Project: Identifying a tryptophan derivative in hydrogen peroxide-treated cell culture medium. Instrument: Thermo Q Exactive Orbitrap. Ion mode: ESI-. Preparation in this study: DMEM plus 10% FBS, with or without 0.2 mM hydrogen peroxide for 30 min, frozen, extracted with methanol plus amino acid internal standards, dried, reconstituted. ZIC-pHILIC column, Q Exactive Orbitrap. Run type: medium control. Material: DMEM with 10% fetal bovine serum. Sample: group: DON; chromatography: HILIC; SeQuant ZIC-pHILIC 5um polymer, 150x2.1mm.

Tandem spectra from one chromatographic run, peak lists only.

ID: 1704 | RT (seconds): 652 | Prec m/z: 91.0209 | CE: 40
mz INTENSITY
58.5810 0.13
71.2009 0.13
74.9896 1.00
75.9611 0.27
END

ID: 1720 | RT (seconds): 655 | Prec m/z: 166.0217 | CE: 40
mz INTENSITY
79.9565 0.21
121.0281 0.15
122.0320 1.00
166.0223 0.14
END

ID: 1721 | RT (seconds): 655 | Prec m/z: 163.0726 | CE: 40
mz INTENSITY
75.0114 0.08
87.0524 0.10
100.0554 0.43
118.0794 0.08
145.0490 0.28
157.1300 0.07
163.0724 1.00
END

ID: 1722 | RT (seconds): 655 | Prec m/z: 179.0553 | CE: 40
mz INTENSITY
61.3101 0.90
93.2654 1.00
113.1488 0.88
152.2206 0.93
END

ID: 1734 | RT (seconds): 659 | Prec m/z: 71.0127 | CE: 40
mz INTENSITY
50.7293 0.78
51.0237 0.75
51.1784 0.73
51.3111 0.90
51.7524 0.77
52.1112 0.74
52.7362 0.81
55.0501 0.90
57.1610 0.89
58.9001 0.79
59.6245 0.73
60.3043 0.79
62.6816 1.00
62.8619 0.90
65.1929 0.87
66.0516 0.77
66.8165 0.79
68.5415 0.88
END

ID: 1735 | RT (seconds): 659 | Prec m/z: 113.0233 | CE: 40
mz INTENSITY
52.5217 0.10
52.6492 0.08
54.3299 0.09
62.5931 0.08
64.9087 0.09
68.9946 1.00
82.5920 0.09
85.0284 0.09
95.6421 0.08
110.5387 0.10
END

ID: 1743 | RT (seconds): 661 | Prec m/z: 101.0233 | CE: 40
mz INTENSITY
55.0179 0.95
55.2664 0.84
69.8346 1.00
81.4131 0.82
END

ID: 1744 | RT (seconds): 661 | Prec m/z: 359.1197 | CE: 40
mz INTENSITY
125.0764 0.17
187.0028 0.17
194.9638 0.17
213.0389 0.17
218.0678 1.00
223.0885 0.16
290.9737 0.19
347.8537 0.15
END

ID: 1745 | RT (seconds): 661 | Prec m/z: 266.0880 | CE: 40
mz INTENSITY
64.0478 0.14
65.0219 0.15
126.5946 0.14
151.2034 0.14
168.5674 0.16
191.6626 0.14
218.0595 1.00
257.4479 0.15
END

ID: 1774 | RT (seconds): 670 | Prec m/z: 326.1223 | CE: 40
mz INTENSITY
58.7987 0.25
96.7765 0.27
100.5630 0.26
119.3300 0.28
178.2292 0.29
219.6105 1.00
END

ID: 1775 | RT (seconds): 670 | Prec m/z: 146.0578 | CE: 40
mz INTENSITY
72.9075 0.33
101.1368 0.34
106.0405 0.35
111.0407 0.56
129.0506 1.00
130.0346 0.37
END

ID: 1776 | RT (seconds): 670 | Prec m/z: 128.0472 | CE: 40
mz INTENSITY
61.5411 0.33
62.6792 0.33
81.4136 0.31
118.1696 0.36
128.0472 1.00
END
